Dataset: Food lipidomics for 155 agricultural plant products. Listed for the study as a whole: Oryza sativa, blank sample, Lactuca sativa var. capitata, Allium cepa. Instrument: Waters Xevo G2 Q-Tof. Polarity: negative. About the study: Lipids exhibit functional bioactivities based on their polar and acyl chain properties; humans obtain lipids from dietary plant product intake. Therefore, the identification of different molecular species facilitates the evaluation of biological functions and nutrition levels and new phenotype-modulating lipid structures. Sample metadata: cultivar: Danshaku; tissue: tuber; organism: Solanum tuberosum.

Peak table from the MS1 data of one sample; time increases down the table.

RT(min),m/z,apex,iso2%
5.21,849.581,1.8e2,-
5.21,300.205,1.1e2,-
5.21,195.810,3.2e2,-
5.21,144.924,1.7e2,-
5.21,121.040,1.4e2,-
5.21,107.026,3.5e2,-
5.21,860.620,2.6e2,-
5.22,802.552,2.9e2,-
5.22,199.805,3.5e2,-
5.22,842.597,2.3e2,-
5.23,998.721,4.2e2,-
5.23,120.058,2.0e2,-
5.23,146.967,1.8e2,-
5.23,699.491,1.6e2,-
5.23,795.385,1.2e2,-
5.23,770.568,4.1e2,-
5.24,875.604,2.5e2,-
5.24,999.733,2.6e2,-
5.24,101.933,2.2e2,-
5.24,830.592,1.5e2,-
5.25,672.454,3.0e2,-
5.25,195.815,3.0e2,-
5.25,827.592,1.6e2,-
5.26,669.459,4.2e2,-
5.26,320.718,3.4e2,-
5.26,221.842,2.7e2,-
5.26,855.602,2.3e2,-
5.26,860.634,2.2e2,-
5.26,188.855,2.9e2,-
5.26,868.606,4.2e2,-
5.26,195.811,2.6e2,-
5.26,1022.525,2.4e2,-
5.26,758.445,1.6e2,-
5.27,830.580,3.2e2,-
5.27,219.846,3.2e2,-
5.27,814.552,2.0e2,-
5.27,769.597,1.4e2,-
5.27,200.857,2.0e2,-
5.27,826.576,1.7e2,-
5.27,870.602,1.6e2,-
5.28,907.674,2.8e2,-
5.28,1004.651,2.6e2,-
5.29,697.487,2.3e2,-
5.29,857.619,2.8e2,-
5.29,182.838,1.5e2,-
5.29,1003.653,4.6e2,-
5.29,907.662,4.5e2,-
5.29,121.043,3.1e2,-
5.29,1020.516,2.7e2,-
5.29,956.655,2.5e2,-
5.29,148.050,1.3e2,-
5.30,1046.694,2.9e2,-
5.30,699.483,2.4e2,-
5.30,106.043,1.9e2,-
5.30,138.018,1.4e2,-
5.30,786.583,1.1e2,-
5.30,142.884,3.3e2,-
5.31,144.881,4.2e2,-
5.31,803.566,1.8e2,-
5.31,1102.740,1.4e2,-
5.31,1035.662,2.1e2,-
5.31,157.046,1.8e2,-
5.32,1062.703,3.5e2,-
5.32,116.928,2.9e2,-
5.32,134.034,2.2e2,-
5.32,123.058,2.0e2,-
5.32,1035.682,1.9e2,-
5.32,106.039,1.4e2,-
5.33,299.197,4.3e2,-
5.33,199.805,1.9e2,-
5.33,1038.671,1.4e2,-
5.34,221.838,2.8e2,-
5.34,195.814,2.7e2,-
5.34,896.626,4.0e2,-
5.34,1063.695,2.0e2,-
5.34,758.457,1.6e2,-
5.35,1003.678,3.7e2,-
5.35,1036.661,3.1e2,-
5.35,134.894,3.0e2,-
5.35,802.557,2.6e2,-
5.35,299.204,2.4e2,-
5.35,162.840,1.1e2,-
5.35,159.976,2.5e2,-
5.35,884.621,1.9e2,-
5.36,197.806,4.3e2,-
5.36,137.012,3.0e2,-
5.36,320.719,2.2e2,-
5.36,107.025,1.7e2,-
5.36,1035.670,1.6e2,-
5.36,872.629,2.2e2,-
5.36,101.935,1.7e2,-
5.36,859.625,1.7e2,-
5.36,122.036,1.2e2,-
5.36,102.932,1.0e2,-
5.37,144.885,4.5e2,-
5.37,843.589,2.8e2,-
5.37,882.624,4.3e2,-
5.37,669.445,4.2e2,-
5.37,121.040,2.4e2,-
5.37,898.637,1.8e2,-
